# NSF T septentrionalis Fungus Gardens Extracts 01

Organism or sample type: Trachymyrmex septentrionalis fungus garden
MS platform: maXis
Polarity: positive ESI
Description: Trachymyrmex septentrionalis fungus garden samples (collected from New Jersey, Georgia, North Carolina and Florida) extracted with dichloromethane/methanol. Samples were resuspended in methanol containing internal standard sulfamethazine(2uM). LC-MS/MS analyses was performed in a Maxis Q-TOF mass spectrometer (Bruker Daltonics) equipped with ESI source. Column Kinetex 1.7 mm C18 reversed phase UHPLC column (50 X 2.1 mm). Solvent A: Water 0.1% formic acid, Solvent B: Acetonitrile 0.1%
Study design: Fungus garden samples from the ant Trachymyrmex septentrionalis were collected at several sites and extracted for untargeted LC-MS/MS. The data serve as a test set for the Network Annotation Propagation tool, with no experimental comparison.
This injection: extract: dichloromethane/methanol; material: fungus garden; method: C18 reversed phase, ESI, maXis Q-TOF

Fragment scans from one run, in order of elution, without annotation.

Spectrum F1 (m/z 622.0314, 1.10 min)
#peak_mz,Rel. Int.
202.873,93
216.091,109
294.999,157
340.878,99
348.131,131
356.151,91
427.058,113
428.002,93
455.976,106
476.012,133
478.003,122
530.517,153
531.812,223
535.296,106
540.003,281
541.118,99
543.840,100
622.029,1000

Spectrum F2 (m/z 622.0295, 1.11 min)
#peak_mz,Rel. Int.
249.156,88
289.895,135
334.832,95
337.134,130
402.875,70
419.953,98
428.809,90
437.086,113
452.013,163
452.878,140
500.866,118
501.932,70
512.025,147
536.135,117
540.001,87
541.003,120
542.010,100
622.022,1000

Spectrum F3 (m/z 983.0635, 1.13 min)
#peak_mz,Rel. Int.
384.187,143
407.404,83
536.965,101
570.520,97
623.768,146
632.045,113
648.598,93
726.852,109
748.953,114
761.087,129
820.972,121
876.697,99
922.018,1000
923.011,369
924.028,112
933.918,180
944.979,84
962.814,91

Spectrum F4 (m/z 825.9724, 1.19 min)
#peak_mz,Rel. Int.
239.126,83
372.981,81
399.947,103
470.823,103
497.842,140
561.032,103
562.804,71
578.773,107
599.801,71
609.009,75
631.912,72
668.902,76
670.983,144
680.716,119
692.805,95
822.008,150
823.015,126
825.974,1000

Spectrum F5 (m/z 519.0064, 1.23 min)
#peak_mz,Rel. Int.
216.891,116
219.106,162
249.157,1000
250.158,442
268.173,123
269.160,130
286.838,121
294.965,112
365.950,112
377.968,132
384.223,170
384.966,134
387.169,108
440.979,125
442.474,146
457.100,128
472.994,121
508.001,162

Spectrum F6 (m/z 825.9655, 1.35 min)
#peak_mz,Rel. Int.
189.012,94
249.151,87
262.879,88
291.161,110
312.106,94
348.017,153
509.900,104
594.521,120
611.043,113
650.395,94
650.732,100
654.959,98
669.813,95
677.761,109
682.129,125
716.882,167
746.038,113
825.971,1000

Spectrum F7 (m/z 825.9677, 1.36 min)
#peak_mz,Rel. Int.
310.982,141
317.079,114
392.036,91
426.964,143
468.917,101
469.906,85
495.824,70
521.641,116
536.400,256
581.926,130
666.284,79
693.928,105
703.047,87
719.892,95
721.941,105
797.608,176
822.017,151
825.965,1000

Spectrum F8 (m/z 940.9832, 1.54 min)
#peak_mz,Rel. Int.
340.983,357
381.919,426
413.040,768
430.934,326
451.493,1000
480.484,535
565.963,364
634.590,333
656.906,558
663.634,310
678.157,333
712.014,558
736.786,349
747.206,566
754.058,488
769.579,450
856.137,504
931.500,403

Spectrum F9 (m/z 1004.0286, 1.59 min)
#peak_mz,Rel. Int.
314.912,133
392.948,130
491.053,139
658.069,173
660.997,132
687.985,188
713.298,133
720.948,100
731.808,90
743.024,113
773.874,182
776.623,92
785.689,122
837.000,96
863.957,102
888.953,120
943.979,1000
944.985,128

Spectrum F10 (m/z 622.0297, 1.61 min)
#peak_mz,Rel. Int.
254.943,159
281.918,76
296.942,94
351.966,75
356.064,64
364.134,87
372.872,84
393.969,178
433.977,92
455.982,69
471.145,86
482.860,69
485.027,84
539.560,78
539.999,99
541.005,120
558.041,78
622.035,1000

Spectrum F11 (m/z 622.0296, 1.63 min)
#peak_mz,Rel. Int.
231.955,89
239.101,107
313.095,84
326.794,79
332.809,121
336.918,79
361.025,91
361.992,134
390.016,89
390.161,102
396.973,88
402.988,112
434.097,114
456.002,167
479.147,109
540.015,289
561.164,103
622.028,1000

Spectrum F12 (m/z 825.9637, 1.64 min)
#peak_mz,Rel. Int.
227.998,72
481.059,105
496.826,162
523.950,131
538.112,150
542.840,131
572.867,80
583.110,80
586.877,103
636.005,103
647.951,70
652.718,99
693.035,92
693.990,70
698.971,109
710.892,109
741.903,72
825.974,1000

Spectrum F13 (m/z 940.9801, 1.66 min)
#peak_mz,Rel. Int.
424.478,659
435.312,598
459.454,963
466.065,1000
498.505,927
567.025,537
590.531,878
613.365,1000
626.046,476
633.249,537
673.267,549
696.000,695
728.779,988
732.830,549
759.653,549
828.916,683
920.116,988
933.423,573

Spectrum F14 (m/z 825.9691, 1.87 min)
#peak_mz,Rel. Int.
310.277,129
362.000,79
523.893,79
584.931,83
587.005,72
600.957,61
606.886,147
661.444,88
664.888,79
667.415,106
678.123,87
693.990,58
696.951,64
744.742,64
748.696,59
822.015,94
823.038,82
825.968,1000

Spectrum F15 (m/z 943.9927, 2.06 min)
#peak_mz,Rel. Int.
442.481,53
505.949,25
506.971,39
507.513,41
526.732,52
528.845,39
563.361,39
566.931,31
666.994,22
698.976,29
728.952,39
826.755,24
837.664,40
863.240,22
865.883,37
885.937,26
901.999,51
943.996,1000

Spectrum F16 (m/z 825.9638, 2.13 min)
#peak_mz,Rel. Int.
236.994,122
469.013,150
508.723,136
543.022,106
550.713,104
554.801,131
602.941,110
618.923,122
632.982,133
636.835,101
642.751,117
652.949,117
702.262,108
708.832,182
733.568,200
821.999,99
823.018,97
825.958,1000

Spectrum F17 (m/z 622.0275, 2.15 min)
#peak_mz,Rel. Int.
215.019,171
216.110,117
248.940,85
265.079,130
277.031,149
360.902,110
365.801,159
388.752,104
428.839,98
433.982,107
463.192,116
469.560,139
477.985,107
496.035,133
503.260,114
527.131,126
539.997,194
622.024,1000

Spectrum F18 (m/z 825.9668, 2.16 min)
#peak_mz,Rel. Int.
333.075,169
431.041,141
437.385,116
524.899,225
552.803,130
556.844,140
561.421,124
561.893,178
572.417,157
600.949,153
601.142,134
614.724,151
666.818,163
670.003,112
685.973,159
693.936,116
714.698,118
825.960,1000

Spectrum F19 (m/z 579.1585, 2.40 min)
#peak_mz,Rel. Int.
195.061,129
275.953,92
288.914,98
295.078,121
301.071,1000
302.076,147
310.036,138
351.063,124
379.014,99
381.038,71
401.003,99
401.141,130
408.897,73
424.932,109
449.032,76
473.015,68
496.897,90
526.103,183

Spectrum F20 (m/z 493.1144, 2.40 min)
#peak_mz,Rel. Int.
198.074,132
215.125,157
237.127,172
262.059,153
272.968,135
301.073,1000
302.076,128
302.979,125
328.158,196
333.966,189
340.915,128
364.048,152
399.169,143
399.418,123
413.808,165
444.180,121
463.716,120
490.205,116

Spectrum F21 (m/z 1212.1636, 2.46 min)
#peak_mz,Rel. Int.
291.158,562
293.171,1000
301.079,86
308.199,95
896.664,113
943.362,102
944.012,431
944.980,228
945.017,185
945.973,146
947.151,90
963.309,136
987.177,123
1001.739,93
1039.296,102
1045.944,115
1046.853,138
1155.234,103

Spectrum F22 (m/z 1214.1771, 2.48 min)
#peak_mz,Rel. Int.
291.157,784
292.164,154
293.136,47
293.173,1000
294.168,48
396.019,62
510.063,54
609.071,60
801.174,47
920.437,73
921.029,71
922.021,55
932.889,50
933.084,70
943.998,457
944.063,64
945.005,66
968.145,55

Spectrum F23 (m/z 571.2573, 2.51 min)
#peak_mz,Rel. Int.
199.105,73
212.145,78
226.024,125
291.163,147
293.171,213
301.074,1000
302.984,96
324.148,72
343.108,79
366.892,80
386.029,131
388.170,140
392.063,75
412.088,92
420.039,86
430.133,83
436.959,83
552.266,93

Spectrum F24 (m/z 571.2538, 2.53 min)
#peak_mz,Rel. Int.
165.001,81
221.040,118
275.080,89
291.154,97
292.164,213
293.171,728
294.172,159
301.072,1000
302.075,280
338.949,146
373.036,89
385.122,94
433.007,97
455.080,89
466.157,87
485.955,103
551.965,104
564.197,99

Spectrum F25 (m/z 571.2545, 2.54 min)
#peak_mz,Rel. Int.
200.099,82
217.091,79
238.082,63
277.119,73
291.158,75
292.149,83
293.168,240
296.176,89
301.071,1000
302.075,138
317.975,108
328.024,67
331.220,88
402.143,87
417.111,91
418.431,82
476.994,76
500.601,65

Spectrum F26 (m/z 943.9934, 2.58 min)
#peak_mz,Rel. Int.
186.034,103
323.048,78
391.033,83
429.044,90
455.528,71
465.068,72
498.485,88
545.170,93
571.082,94
581.896,76
582.930,84
635.965,88
641.066,74
668.355,100
697.076,78
732.042,89
871.171,84
943.989,1000

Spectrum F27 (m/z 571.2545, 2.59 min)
#peak_mz,Rel. Int.
291.159,121
293.173,339
294.175,89
299.887,40
301.074,1000
302.073,181
303.073,64
310.974,41
565.960,42

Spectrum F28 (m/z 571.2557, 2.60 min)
#peak_mz,Rel. Int.
293.174,428
294.172,118
301.072,1000
302.072,128
303.071,57
389.056,43

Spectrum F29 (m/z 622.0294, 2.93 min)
#peak_mz,Rel. Int.
277.103,129
282.887,106
342.074,111
365.154,115
368.104,110
418.781,122
472.147,121
483.250,108
491.012,120
502.457,124
505.046,129
517.242,108
518.064,129
525.294,157
536.012,114
545.504,114
620.351,104
622.034,1000

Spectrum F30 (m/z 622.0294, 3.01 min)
#peak_mz,Rel. Int.
187.148,138
250.076,109
258.110,112
302.018,106
308.979,109
312.103,117
319.089,123
342.201,120
405.112,205
416.995,147
417.177,103
433.272,111
457.184,112
507.500,170
525.284,527
526.284,129
589.284,168
622.023,1000

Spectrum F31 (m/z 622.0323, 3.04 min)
#peak_mz,Rel. Int.
195.032,170
251.098,120
257.189,146
275.164,144
298.148,110
354.659,158
360.128,153
365.137,170
395.101,158
430.799,115
436.137,113
473.190,165
488.092,113
525.112,144
534.224,120
535.715,185
596.120,142
622.030,1000

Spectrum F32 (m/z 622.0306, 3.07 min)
#peak_mz,Rel. Int.
230.126,101
244.064,179
260.095,158
350.179,119
351.111,181
363.999,170
396.151,100
406.038,103
428.974,134
436.526,161
455.102,116
457.172,106
488.182,103
516.798,121
531.203,131
540.001,214
595.310,104
622.027,1000

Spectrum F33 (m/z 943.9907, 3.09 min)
#peak_mz,Rel. Int.
386.475,129
397.121,204
402.997,129
425.040,188
429.185,128
429.924,140
441.978,129
531.761,135
548.030,154
587.601,128
591.069,140
608.457,135
636.091,173
640.340,139
699.523,123
853.111,156
902.006,122
943.999,1000

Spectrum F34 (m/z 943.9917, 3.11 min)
#peak_mz,Rel. Int.
171.066,75
209.074,86
218.121,79
255.117,90
402.146,76
405.175,83
489.120,84
498.499,120
538.183,75
551.064,77
577.144,87
629.434,83
661.328,78
663.152,90
679.550,109
754.965,81
902.002,83
943.997,1000

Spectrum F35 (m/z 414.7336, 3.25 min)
#peak_mz,Rel. Int.
175.085,135
191.128,124
200.066,128
213.125,146
218.033,121
222.083,139
223.158,121
226.096,140
233.149,177
261.135,303
278.160,135
279.145,522
286.194,183
309.155,382
321.205,126
360.200,118
376.198,1000
413.221,126

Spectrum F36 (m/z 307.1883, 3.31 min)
#peak_mz,Rel. Int.
180.075,175
202.103,141
205.983,190
216.120,156
229.123,164
249.132,115
274.123,149
275.164,229
277.120,119
289.179,175
307.191,1000

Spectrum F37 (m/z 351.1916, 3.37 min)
#peak_mz,Rel. Int.
172.076,108
178.050,102
189.042,85
192.067,107
202.103,48
217.164,137
233.068,151
240.064,877
241.073,401
251.074,120
252.960,85
257.087,107
259.047,125
277.098,85
307.115,78
329.041,72
349.116,1000

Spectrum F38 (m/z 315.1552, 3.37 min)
#peak_mz,Rel. Int.
189.036,147
195.118,106
205.097,185
209.126,596
210.135,201
211.129,153
227.148,135
251.075,135
255.139,169
258.083,151
259.084,120
260.061,223
262.123,167
263.128,104
293.142,368
297.917,163
298.167,159
315.157,1000

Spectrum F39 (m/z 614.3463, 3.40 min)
#peak_mz,Rel. Int.
188.036,197
213.123,255
242.035,180
286.049,163
287.135,274
316.016,238
317.102,158
366.174,175
389.165,228
422.697,211
430.076,180
448.208,236
451.258,250
461.148,328
494.129,199
557.082,177
573.253,187
614.348,1000

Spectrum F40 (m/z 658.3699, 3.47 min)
#peak_mz,Rel. Int.
186.132,135
264.082,168
328.069,154
341.103,166
378.914,160
427.045,193
432.177,168
446.071,184
494.219,139
503.495,184
516.029,191
539.048,162
547.136,139
556.744,168
558.190,143
584.347,180
615.918,135
658.367,1000

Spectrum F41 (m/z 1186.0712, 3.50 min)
#peak_mz,Rel. Int.
213.131,155
263.022,125
265.067,1000
266.075,123
568.319,126
596.473,140
655.659,123
667.092,119
738.163,128
831.774,142
942.862,140
943.995,893
967.858,147
972.942,133
978.505,119
1011.138,130
1047.974,143
1104.513,125

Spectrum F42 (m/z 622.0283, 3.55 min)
#peak_mz,Rel. Int.
185.093,149
244.084,149
250.156,177
311.965,142
321.181,130
368.146,144
398.078,139
416.963,151
431.112,142
440.073,182
441.084,149
455.977,142
489.394,168
498.882,139
513.210,130
540.008,311
607.313,141
622.033,1000

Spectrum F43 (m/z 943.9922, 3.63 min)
#peak_mz,Rel. Int.
314.117,110
422.819,118
425.228,133
498.489,119
544.562,122
557.670,119
598.075,153
619.077,127
636.691,130
639.164,126
646.107,116
697.011,119
722.639,121
725.111,153
772.448,130
887.247,144
887.659,121
944.000,1000

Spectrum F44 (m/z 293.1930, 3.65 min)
#peak_mz,Rel. Int.
193.123,480
194.084,593
207.129,263
211.133,301
212.100,861
229.102,311
230.068,225
230.105,854
231.097,199
235.052,197
243.131,212
248.118,1000
257.121,543
258.122,222
272.157,232
273.990,252
275.133,220
281.121,255

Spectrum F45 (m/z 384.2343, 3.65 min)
#peak_mz,Rel. Int.
183.150,320
184.153,93
205.131,1000
257.119,47
293.195,48
376.222,71

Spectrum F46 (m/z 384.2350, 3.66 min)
#peak_mz,Rel. Int.
175.080,43
178.119,53
183.149,720
184.155,48
205.131,1000
208.095,48
293.107,40
293.701,52
295.127,41
349.219,53

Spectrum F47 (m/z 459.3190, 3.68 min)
#peak_mz,Rel. Int.
190.125,129
191.104,133
218.173,98
221.079,99
233.061,107
250.074,123
275.128,164
277.098,102
277.177,1000
289.197,116
329.099,129
335.115,101
343.025,105
364.431,160
379.092,123
382.104,107
387.229,150
403.024,99

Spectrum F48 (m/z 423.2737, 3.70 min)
#peak_mz,Rel. Int.
180.052,395
195.125,296
196.084,286
219.038,279
229.111,350
234.112,1000
235.122,279
246.105,401
262.124,303
276.010,292
284.137,269
293.140,248
306.153,303
331.116,262
361.954,265
382.015,299
409.177,248
416.214,286

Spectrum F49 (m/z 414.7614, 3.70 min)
#peak_mz,Rel. Int.
189.020,373
192.101,1000
200.133,358
220.097,809
231.129,471
233.075,647
240.064,427
241.052,618
242.045,363
267.084,476
279.162,387
311.203,569
318.959,564
327.906,377
337.132,716
346.877,559
370.300,500
413.223,348

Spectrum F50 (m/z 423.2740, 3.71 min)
#peak_mz,Rel. Int.
192.107,514
199.095,771
199.123,693
220.077,686
234.108,693
250.945,686
253.119,493
262.135,1000
275.131,764
282.979,493
284.178,500
293.133,557
306.143,614
309.191,493
311.004,900
318.048,493
344.152,493
421.039,600

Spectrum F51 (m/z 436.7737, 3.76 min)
#peak_mz,Rel. Int.
174.077,393
192.101,1000
193.101,427
215.077,303
227.028,359
235.124,316
240.091,470
287.030,355
327.052,308
330.305,483
335.946,470
338.124,513
349.087,393
366.173,389
379.166,376
416.397,333
417.168,355
435.219,427

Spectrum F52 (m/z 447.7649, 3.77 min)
#peak_mz,Rel. Int.
175.052,621
229.157,505
239.961,521
240.114,537
243.113,474
257.151,505
262.120,1000
263.138,495
282.955,526
284.135,748
287.023,505
287.157,500
317.177,611
317.662,526
329.125,495
352.002,563
365.167,490
370.082,510

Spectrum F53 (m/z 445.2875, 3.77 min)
#peak_mz,Rel. Int.
186.021,974
203.037,621
217.130,715
240.080,612
240.117,828
255.097,612
261.989,991
266.133,1000
268.143,802
269.942,715
290.143,871
293.161,621
324.075,664
333.182,793
344.018,646
344.088,793
382.129,689
385.197,646

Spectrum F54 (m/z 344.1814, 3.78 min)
#peak_mz,Rel. Int.
182.076,161
197.095,87
197.125,131
214.136,126
225.092,98
225.121,177
226.093,191
249.027,108
252.008,86
254.029,115
267.188,147
285.143,1000
285.175,147
286.149,323
295.222,122
308.938,184
344.180,84

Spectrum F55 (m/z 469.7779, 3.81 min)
#peak_mz,Rel. Int.
174.101,768
177.112,888
178.051,917
198.122,833
241.965,750
255.101,926
264.964,676
267.946,703
270.955,1000
293.163,667
306.147,833
311.030,648
322.985,750
354.140,639
360.179,657
381.153,667
437.279,805
447.230,805

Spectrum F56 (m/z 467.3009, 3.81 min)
#peak_mz,Rel. Int.
178.117,332
199.090,421
227.082,401
263.100,411
275.949,406
277.097,530
305.153,346
307.188,381
309.118,376
317.121,332
334.174,421
348.133,406
361.073,441
392.247,361
435.213,1000
437.193,490
453.718,530
464.193,500

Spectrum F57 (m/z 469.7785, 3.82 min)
#peak_mz,Rel. Int.
184.074,486
193.122,549
199.093,451
199.963,596
267.172,509
271.129,434
271.153,624
286.052,445
301.116,434
303.118,561
311.105,422
337.066,445
391.196,1000
394.198,491
395.170,676
445.788,520
451.180,573
454.038,480

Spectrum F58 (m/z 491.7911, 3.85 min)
#peak_mz,Rel. Int.
177.063,604
177.109,858
204.981,836
207.107,619
275.078,672
307.123,649
322.192,687
325.104,664
349.183,1000
362.810,776
365.154,761
391.171,761
421.415,784
456.220,754
465.174,649
469.749,731
470.248,776
490.179,664

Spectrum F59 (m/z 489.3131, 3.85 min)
#peak_mz,Rel. Int.
229.086,638
229.152,575
255.138,567
283.076,582
291.097,780
307.164,815
312.927,624
316.124,638
322.092,681
327.077,603
381.180,759
391.742,745
398.874,667
427.106,688
435.031,575
446.721,794
453.280,766
469.246,1000

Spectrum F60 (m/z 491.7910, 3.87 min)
#peak_mz,Rel. Int.
192.072,569
199.072,555
201.095,715
251.985,555
254.144,632
256.986,528
259.089,680
338.827,632
350.169,666
364.428,736
368.244,632
375.202,590
380.782,764
429.678,1000
435.231,639
444.209,743
455.133,687
469.238,743

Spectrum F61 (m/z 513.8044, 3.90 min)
#peak_mz,Rel. Int.
223.150,727
229.102,662
229.127,727
275.157,1000
283.168,806
306.149,684
309.192,712
323.104,604
327.029,842
333.166,604
357.093,604
359.132,604
372.965,676
434.946,604
435.247,604
479.042,792
479.250,748
511.273,619

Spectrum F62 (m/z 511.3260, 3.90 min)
#peak_mz,Rel. Int.
166.093,442
190.048,369
215.141,361
219.122,416
221.136,558
231.058,352
233.030,356
242.075,361
271.132,386
271.202,369
275.165,421
332.184,464
375.195,378
391.192,408
422.688,1000
479.255,494
491.253,678
509.276,403

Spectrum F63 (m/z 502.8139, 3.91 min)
#peak_mz,Rel. Int.
190.134,665
215.062,1000
220.126,763
243.052,585
257.109,665
269.076,605
270.917,592
292.176,704
311.027,592
348.047,763
349.176,671
355.112,566
365.110,566
393.096,796
393.209,987
410.015,710
424.093,638
485.228,901

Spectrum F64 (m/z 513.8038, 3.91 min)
#peak_mz,Rel. Int.
177.111,1000
222.059,729
222.138,584
278.042,717
317.070,542
373.060,669
379.464,669
410.244,518
411.131,518
413.268,500
430.069,554
451.477,494
451.946,512
455.179,488
480.263,578
489.140,693
491.270,645
493.122,681

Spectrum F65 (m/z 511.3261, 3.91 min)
#peak_mz,Rel. Int.
201.121,386
238.877,396
243.112,386
261.138,416
279.099,396
287.143,365
309.146,391
325.241,421
328.154,1000
339.979,431
343.095,376
360.139,360
381.061,487
397.893,381
425.764,523
437.239,462
467.208,487
492.243,675

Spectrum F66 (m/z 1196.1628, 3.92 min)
#peak_mz,Rel. Int.
275.159,941
276.185,116
277.178,1000
278.179,175
289.135,116
291.062,143
313.008,110
427.196,132
557.456,161
600.203,143
634.938,113
754.392,121
849.561,143
884.144,110
943.979,597
956.872,105
962.689,141
1047.969,109

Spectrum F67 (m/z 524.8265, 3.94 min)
#peak_mz,Rel. Int.
176.104,714
188.095,591
195.131,565
213.042,610
215.141,643
223.154,617
239.148,929
247.055,643
275.154,1000
282.135,571
285.203,559
291.138,591
299.203,695
352.098,591
378.000,662
396.003,851
419.215,974
494.193,559

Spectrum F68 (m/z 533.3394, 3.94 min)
#peak_mz,Rel. Int.
193.068,540
240.110,798
284.143,590
287.103,551
294.120,511
295.155,657
305.102,489
312.074,522
320.993,1000
327.216,607
368.952,489
391.195,489
404.491,472
411.154,629
433.474,506
495.280,596
514.269,489
530.356,472

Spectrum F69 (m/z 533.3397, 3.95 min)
#peak_mz,Rel. Int.
197.131,627
221.143,803
258.144,620
265.163,747
270.146,584
271.163,591
274.012,1000
287.151,627
290.137,620
303.145,761
313.199,641
348.062,972
356.054,584
375.201,605
395.478,599
480.979,789
499.083,634
521.759,859

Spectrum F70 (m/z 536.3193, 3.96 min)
#peak_mz,Rel. Int.
189.090,570
194.077,481
263.105,671
265.179,557
279.133,589
291.146,494
303.040,551
303.200,570
306.158,570
315.032,519
328.047,532
375.204,740
376.210,500
379.152,1000
385.099,526
406.474,589
433.484,696
509.291,494

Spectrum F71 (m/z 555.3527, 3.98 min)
#peak_mz,Rel. Int.
188.102,692
196.084,654
210.122,1000
219.119,617
221.146,887
321.020,646
321.169,699
329.899,872
360.039,617
377.145,774
390.897,662
413.278,684
420.988,737
425.103,624
435.234,669
446.698,744
451.085,639
535.295,790

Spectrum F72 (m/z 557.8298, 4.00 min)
#peak_mz,Rel. Int.
215.141,948
219.123,829
221.105,683
221.135,752
283.179,667
287.152,735
300.994,692
313.199,948
323.014,667
336.205,1000
337.114,829
366.919,692
368.210,786
370.219,803
458.104,778
463.268,709
500.241,667
506.208,829

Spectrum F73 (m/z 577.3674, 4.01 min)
#peak_mz,Rel. Int.
175.100,549
177.115,747
188.104,1000
226.072,577
292.169,522
301.081,472
301.183,637
309.206,494
342.993,461
353.220,522
364.972,632
370.248,472
397.147,549
445.814,517
463.255,703
471.555,549
517.703,610
520.520,632

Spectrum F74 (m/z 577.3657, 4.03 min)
#peak_mz,Rel. Int.
175.087,708
177.112,762
188.106,815
259.162,592
265.161,861
279.053,592
309.187,885
327.192,700
331.111,708
410.156,608
414.836,631
433.979,608
437.227,1000
448.119,669
472.877,815
518.685,577
535.885,677
559.178,715
